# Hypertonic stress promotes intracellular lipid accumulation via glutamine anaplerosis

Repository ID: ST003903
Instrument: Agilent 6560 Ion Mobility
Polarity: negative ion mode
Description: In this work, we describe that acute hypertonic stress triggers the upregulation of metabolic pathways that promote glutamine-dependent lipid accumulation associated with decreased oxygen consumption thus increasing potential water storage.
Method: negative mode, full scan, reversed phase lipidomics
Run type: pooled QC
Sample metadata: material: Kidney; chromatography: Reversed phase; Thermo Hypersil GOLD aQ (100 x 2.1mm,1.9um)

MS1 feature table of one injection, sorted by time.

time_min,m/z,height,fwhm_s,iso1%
10.43,209.003,1.2e4,327,-
10.43,244.997,1.1e4,22,-
10.43,521.493,9.3e3,9,-
10.45,269.002,1.6e4,94,-
10.45,339.007,1.5e4,324,-
10.45,483.017,1.3e4,6,-
10.45,551.026,1.2e4,193,-
10.45,798.527,1.1e4,10,-
10.46,395.011,1.2e4,325,-
10.46,427.015,1.0e4,59,-
10.46,266.988,9.3e3,10,-
10.46,279.003,9.3e3,50,-
10.46,271.018,7.7e3,25,-
10.48,547.025,1.3e4,301,-
10.48,315.007,1.2e4,43,-
10.48,283.004,1.2e4,44,-
10.48,583.029,1.2e4,346,-
10.48,375.006,1.1e4,263,-
10.48,479.021,1.1e4,198,-
10.48,491.019,1.0e4,257,-
10.48,805.489,1.0e4,22,-
10.48,791.045,9.7e3,318,-
10.48,265.009,8.3e3,25,-
10.50,720.482,2.5e4,9,48
10.50,286.999,1.5e4,34,-
10.50,327.002,1.0e4,53,-
10.50,764.523,9.2e3,68,-
10.51,264.992,1.2e4,25,-
10.51,242.987,1.2e4,18,-
10.51,803.047,1.0e4,309,-
10.51,715.037,9.1e3,19,-
10.51,762.509,8.2e3,9,-
10.53,363.327,1.6e4,7,-
10.53,437.018,1.4e4,334,-
10.53,269.000,1.3e4,10,-
10.53,297.001,1.2e4,69,-
10.53,245.002,1.0e4,9,-
10.53,162.983,1.0e4,89,-
10.53,251.003,9.9e3,42,-
10.53,222.999,8.5e3,71,-
